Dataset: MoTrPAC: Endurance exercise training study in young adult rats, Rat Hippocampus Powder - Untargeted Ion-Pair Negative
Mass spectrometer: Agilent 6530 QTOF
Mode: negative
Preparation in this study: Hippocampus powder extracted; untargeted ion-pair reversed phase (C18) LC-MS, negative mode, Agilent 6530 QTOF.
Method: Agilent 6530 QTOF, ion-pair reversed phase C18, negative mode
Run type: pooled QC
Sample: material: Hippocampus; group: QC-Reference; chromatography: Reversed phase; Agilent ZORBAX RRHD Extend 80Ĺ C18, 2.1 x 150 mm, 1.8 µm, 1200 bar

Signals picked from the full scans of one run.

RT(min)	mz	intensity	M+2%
15.45	338.195	6.6e3	-
15.45	335.221	5.4e3	-
15.45	923.246	4.9e3	-
15.45	1093.201	3.5e3	-
15.45	1178.178	3.0e3	-
15.45	529.426	3.0e3	-
15.45	420.198	2.9e3	-
15.45	417.224	2.6e3	-
15.45	507.441	2.6e3	-
15.46	409.236	6.2e3	-
15.46	822.570	5.2e3	-
15.46	848.580	3.0e3	-
15.46	603.440	2.8e3	-
15.48	327.233	1.8e4	6
15.48	412.211	7.7e3	-
15.50	599.320	2.8e4	10
15.50	413.290	3.8e3	-
15.50	769.277	3.6e3	-
15.50	854.253	3.2e3	-
15.51	684.298	6.1e3	-
15.53	521.262	3.4e3	-
15.53	606.239	3.3e3	-
15.53	691.216	3.0e3	-
15.55	436.284	1.1e4	-
15.56	473.283	4.7e4	6
15.56	388.211	2.0e4	-
15.56	385.236	1.4e4	-
15.56	607.473	5.9e3	12
15.56	798.565	4.8e3	-
15.56	467.240	4.7e3	-
15.56	737.487	4.6e3	-
15.56	558.263	3.6e3	-
15.56	824.585	2.3e3	-
15.58	303.233	4.9e4	3
15.58	629.455	1.4e4	-
15.58	470.213	4.7e3	-
15.58	714.433	3.3e3	-
15.58	631.259	2.8e3	-
15.60	524.300	1.0e4	-
15.60	609.277	4.4e3	-
15.60	541.327	3.6e3	-
15.63	605.455	1.2e4	-
15.63	687.459	3.0e3	-
15.63	690.433	2.5e3	-
15.65	443.240	9.7e3	-
15.65	462.299	9.6e3	-
15.65	571.337	5.9e3	-
15.65	774.566	4.6e3	-
15.65	613.194	2.5e3	-
15.66	279.233	3.5e5	2
15.66	581.455	9.2e4	8
15.66	559.473	6.7e4	8
15.66	364.211	3.8e4	3
15.66	663.458	1.9e4	15
15.66	666.433	1.5e4	11
15.66	883.677	1.4e4	19
15.66	748.436	6.0e3	12
15.66	965.680	5.2e3	-
15.66	528.217	5.1e3	-
15.66	461.144	4.6e3	-
15.66	745.462	3.9e3	-
15.66	525.243	3.7e3	-
15.66	568.361	3.4e3	-
15.66	788.582	3.3e3	-
15.66	968.659	2.9e3	-
15.66	632.256	2.8e3	-
15.68	361.236	3.4e4	-
15.68	446.214	1.2e4	-
15.68	449.189	6.7e3	-
15.68	751.411	3.0e3	-
15.68	547.277	2.9e3	-
15.68	609.527	2.9e3	-
15.68	463.141	2.5e3	-
15.70	531.191	4.3e3	-
15.70	571.854	3.4e3	-
15.73	631.471	7.9e3	-
15.73	996.741	7.5e3	9
15.73	656.831	4.8e3	-
15.73	411.252	3.9e3	-
15.75	329.249	2.1e4	-
15.75	414.226	5.8e3	-
15.78	802.598	4.3e3	-
15.78	543.341	3.6e3	-
15.78	540.367	2.3e3	-
15.85	741.809	5.6e3	-
15.85	569.359	2.9e3	-
15.85	494.299	2.6e3	-
15.86	59.015	4.2e3	-
15.86	231.943	2.5e3	-
15.88	1081.719	7.2e3	-
15.88	826.786	6.9e3	-
15.88	389.302	3.0e3	-
15.90	1166.696	7.6e3	12
15.90	911.764	7.4e3	-
15.91	305.249	6.5e3	-
15.91	390.227	3.0e3	-
15.91	401.899	2.5e3	-
15.95	565.287	1.0e4	-
15.95	650.265	5.8e3	-
15.95	735.242	5.5e3	-
15.95	820.219	4.3e3	-
15.95	990.175	3.4e3	-
15.95	905.197	3.3e3	-
15.95	1075.154	2.5e3	-
15.95	562.356	2.2e3	-
15.96	480.310	3.3e4	5
15.96	562.312	3.5e3	-
15.96	415.306	3.2e3	-
15.96	389.308	2.9e3	-
15.98	1003.671	4.5e3	20
15.98	1088.649	3.1e3	-
16.00	1108.716	2.5e4	19
16.00	925.262	1.8e4	12
16.00	755.308	1.8e4	9
16.00	749.358	3.6e3	-
16.00	568.361	3.0e3	-
16.00	837.310	2.6e3	-
16.00	746.384	2.5e3	-
16.01	585.353	2.3e5	6
16.01	582.378	1.8e5	7
16.01	670.330	3.3e4	9
16.01	840.285	2.4e4	11
16.01	667.355	1.6e4	9
16.01	664.381	1.4e4	9
16.01	1193.693	1.3e4	22
16.01	1105.740	4.9e3	25
16.01	752.333	4.4e3	16
16.01	508.341	3.1e3	-
16.03	945.577	4.7e3	-
16.03	611.525	2.3e3	-
16.05	255.233	3.2e5	2
16.05	511.473	7.5e4	8
16.05	778.597	7.4e4	12
16.05	860.600	1.2e4	15
16.05	615.459	1.2e4	12
16.05	863.575	1.1e4	18
16.05	1096.220	3.6e3	-
16.05	1056.817	3.1e3	23
16.05	948.553	2.7e3	-
16.06	533.455	5.3e4	8
16.06	340.211	2.6e4	3
16.06	337.236	2.5e4	3
16.06	419.240	9.3e3	-
16.06	1180.195	8.6e3	-
16.06	811.677	6.0e3	17
16.06	504.216	3.9e3	-
16.06	586.220	2.5e3	-
16.06	700.435	2.5e3	-
16.06	697.461	2.4e3	-
16.08	422.214	1.0e4	-
16.08	618.433	7.6e3	-
16.08	425.188	4.1e3	-
16.08	507.191	2.9e3	-
16.08	549.344	2.7e3	-
16.10	1010.240	1.4e4	-
16.10	1095.217	1.0e4	-
16.10	501.243	3.1e3	-
16.15	559.471	1.5e4	10
16.15	537.489	1.4e4	11
16.15	641.475	3.9e3	-
16.15	644.449	2.3e3	-
16.16	804.613	3.1e4	15
16.16	889.590	5.1e3	21
16.16	717.505	3.2e3	-
16.16	611.544	3.1e3	-
16.16	854.628	2.9e3	-
16.18	585.487	9.2e4	9
16.18	366.226	5.0e4	4
16.18	331.265	2.5e4	4
16.18	635.502	1.3e4	11
16.18	451.204	6.7e3	-
16.18	886.614	4.9e3	21
16.18	527.258	4.0e3	-
16.18	413.268	3.0e3	-
16.20	281.249	5.2e5	3
16.20	563.505	1.3e5	8
16.20	363.252	4.1e4	4
16.20	667.489	1.9e4	13
16.20	448.230	1.4e4	-
16.20	670.464	1.4e4	10
16.20	889.724	1.2e4	21
16.20	445.255	1.2e4	-
16.20	752.467	4.6e3	18
16.20	416.242	3.9e3	-
16.20	749.492	3.6e3	-
16.20	971.726	3.5e3	27
16.20	536.183	2.4e3	-
16.21	530.232	5.5e3	-
16.21	463.160	4.6e3	-
16.21	533.208	4.0e3	-
16.28	634.271	3.6e3	-
16.28	719.249	2.8e3	-
16.28	804.225	2.6e3	-
16.30	464.315	1.5e4	-
16.30	549.293	4.6e3	-
16.30	889.203	2.4e3	-
16.33	826.787	6.3e3	-
16.36	656.831	4.9e3	-
16.36	486.877	2.5e3	-
16.40	1081.719	7.6e3	11
